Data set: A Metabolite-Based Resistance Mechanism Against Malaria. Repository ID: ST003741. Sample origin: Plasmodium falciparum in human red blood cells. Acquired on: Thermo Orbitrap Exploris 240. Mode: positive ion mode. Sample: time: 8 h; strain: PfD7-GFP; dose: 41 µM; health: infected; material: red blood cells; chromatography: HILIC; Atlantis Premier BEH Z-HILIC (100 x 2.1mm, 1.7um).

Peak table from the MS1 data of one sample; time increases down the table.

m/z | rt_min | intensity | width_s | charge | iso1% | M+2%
755.0987 | 15.45 | 2.6e5 | 11 | - | - | -
896.9376 | 15.45 | 1.8e5 | 9 | - | - | -
839.3321 | 15.45 | 1.7e5 | 13 | - | - | -
759.7995 | 15.45 | 1.4e5 | 6 | - | - | -
756.6005 | 15.45 | 1.2e5 | 7 | - | - | -
837.5510 | 15.45 | 1.1e5 | 14 | - | - | -
836.4379 | 15.45 | 9.7e4 | 7 | - | - | -
756.5003 | 15.47 | 3.3e5 | 6 | - | - | -
813.2680 | 15.47 | 2.4e5 | 7 | - | - | -
837.2736 | 15.47 | 1.6e5 | 5 | - | - | -
688.5923 | 15.47 | 1.6e5 | 8 | - | - | -
892.5266 | 15.47 | 1.4e5 | 32 | - | - | -
723.4780 | 15.47 | 1.4e5 | 9 | - | - | -
758.3504 | 15.47 | 1.2e5 | 5 | - | - | -
892.1154 | 15.48 | 2.9e5 | 13 | - | - | -
756.3490 | 15.48 | 2.0e5 | 16 | - | - | -
840.7767 | 15.48 | 1.9e5 | 18 | - | - | -
889.2932 | 15.48 | 1.7e5 | 10 | - | - | -
795.3669 | 15.48 | 1.6e5 | 24 | - | - | -
843.1635 | 15.48 | 1.5e5 | 7 | - | - | -
795.6837 | 15.48 | 1.1e5 | 6 | - | - | -
838.4960 | 15.50 | 2.2e5 | 8 | - | - | -
799.8908 | 15.50 | 2.1e5 | 23 | - | - | -
839.7753 | 15.50 | 2.0e5 | 23 | - | - | -
843.1090 | 15.50 | 1.5e5 | 15 | - | - | -
805.5293 | 15.51 | 3.2e5 | 12 | - | - | -
800.3656 | 15.51 | 2.7e5 | 13 | - | - | -
844.7746 | 15.51 | 2.4e5 | 9 | - | - | -
888.9393 | 15.51 | 2.2e5 | 18 | - | - | -
888.5274 | 15.51 | 1.6e5 | 17 | - | - | -
888.7029 | 15.51 | 1.5e5 | 16 | - | - | -
843.4421 | 15.53 | 4.1e5 | 18 | - | - | -
893.7009 | 15.53 | 2.6e5 | 10 | - | - | -
813.0536 | 15.53 | 1.8e5 | 4 | - | - | -
805.8946 | 15.53 | 1.6e5 | 6 | - | - | -
850.0560 | 15.53 | 1.4e5 | 12 | - | - | -
802.0465 | 15.53 | 9.8e4 | 9 | - | - | -
723.3346 | 15.54 | 3.3e5 | 10 | - | - | -
800.0493 | 15.54 | 3.2e5 | 21 | - | - | -
793.2072 | 15.54 | 2.8e5 | 15 | - | - | -
171.1488 | 15.54 | 2.7e5 | 570 | - | - | -
723.2396 | 15.54 | 2.7e5 | 8 | - | - | -
805.7404 | 15.54 | 2.6e5 | 11 | - | - | -
893.6434 | 15.54 | 2.0e5 | 17 | - | - | -
802.1537 | 15.54 | 1.9e5 | 9 | - | - | -
779.3342 | 15.54 | 1.9e5 | 8 | - | - | -
759.6507 | 15.54 | 1.8e5 | 10 | - | - | -
795.9468 | 15.54 | 1.6e5 | 6 | - | - | -
839.2769 | 15.54 | 1.5e5 | 28 | - | - | -
760.1979 | 15.54 | 1.4e5 | 11 | - | - | -
839.9431 | 15.54 | 9.8e4 | 11 | - | - | -
167.0124 | 15.56 | 4.1e5 | 343 | - | - | -
185.9829 | 15.56 | 3.2e5 | 111 | - | - | -
891.3521 | 15.56 | 3.1e5 | 6 | - | - | -
837.1627 | 15.56 | 3.0e5 | 8 | - | - | -
896.8190 | 15.56 | 1.9e5 | 19 | - | - | -
813.2152 | 15.56 | 1.9e5 | 12 | - | - | -
847.1074 | 15.56 | 1.7e5 | 18 | - | - | -
888.7612 | 15.56 | 1.4e5 | 10 | - | - | -
799.7877 | 15.57 | 3.8e5 | 22 | - | - | -
894.4075 | 15.57 | 2.1e5 | 11 | - | - | -
779.7909 | 15.57 | 2.0e5 | 10 | - | - | -
844.8288 | 15.57 | 2.0e5 | 17 | - | - | -
723.1917 | 15.57 | 1.8e5 | 31 | - | - | -
844.8835 | 15.57 | 1.3e5 | 11 | - | - | -
845.6618 | 15.57 | 1.2e5 | 6 | 3 | 124 | -
794.8406 | 15.59 | 2.9e5 | 12 | - | - | -
840.8878 | 15.59 | 2.8e5 | 41 | - | - | -
893.9948 | 15.59 | 2.7e5 | 12 | - | - | -
800.2600 | 15.59 | 2.5e5 | 20 | - | - | -
844.1623 | 15.59 | 2.2e5 | 21 | - | - | -
796.6838 | 15.59 | 2.2e5 | 15 | - | - | -
756.6499 | 15.59 | 2.2e5 | 12 | - | - | -
793.4181 | 15.59 | 1.6e5 | 11 | - | - | -
688.5924 | 15.59 | 1.4e5 | 5 | - | - | -
792.4739 | 15.59 | 9.5e4 | 7 | - | - | -
888.8205 | 15.60 | 3.1e5 | 6 | - | - | -
802.2077 | 15.60 | 2.8e5 | 22 | - | - | -
796.5259 | 15.60 | 2.4e5 | 18 | - | - | -
889.4664 | 15.60 | 2.3e5 | 22 | - | - | -
838.4405 | 15.60 | 1.9e5 | 9 | - | - | -
805.6346 | 15.60 | 1.9e5 | 6 | - | - | -
888.8785 | 15.60 | 1.8e5 | 10 | - | - | -
896.8779 | 15.60 | 1.5e5 | 14 | - | - | -
892.2330 | 15.62 | 2.5e5 | 18 | - | - | -
839.2210 | 15.62 | 1.9e5 | 31 | - | - | -
839.9982 | 15.62 | 1.7e5 | 16 | - | - | -
850.6146 | 15.62 | 1.7e5 | 7 | - | - | -
887.1135 | 15.62 | 1.6e5 | 8 | - | - | -
100.1117 | 15.62 | 1.1e5 | 7 | - | - | -
858.5036 | 15.62 | 9.8e4 | 6 | - | - | -
889.6452 | 15.64 | 4.7e5 | 10 | - | - | -
321.6995 | 15.64 | 3.2e5 | 8 | - | - | -
837.2755 | 15.64 | 2.5e5 | 8 | - | - | -
887.2314 | 15.64 | 2.3e5 | 6 | - | - | -
848.0530 | 15.64 | 2.0e5 | 13 | - | - | -
888.9969 | 15.64 | 1.9e5 | 10 | - | - | -
837.4981 | 15.64 | 1.6e5 | 24 | - | - | -
892.5261 | 15.64 | 1.1e5 | 6 | - | - | -
794.5779 | 15.65 | 4.5e5 | 10 | - | - | -
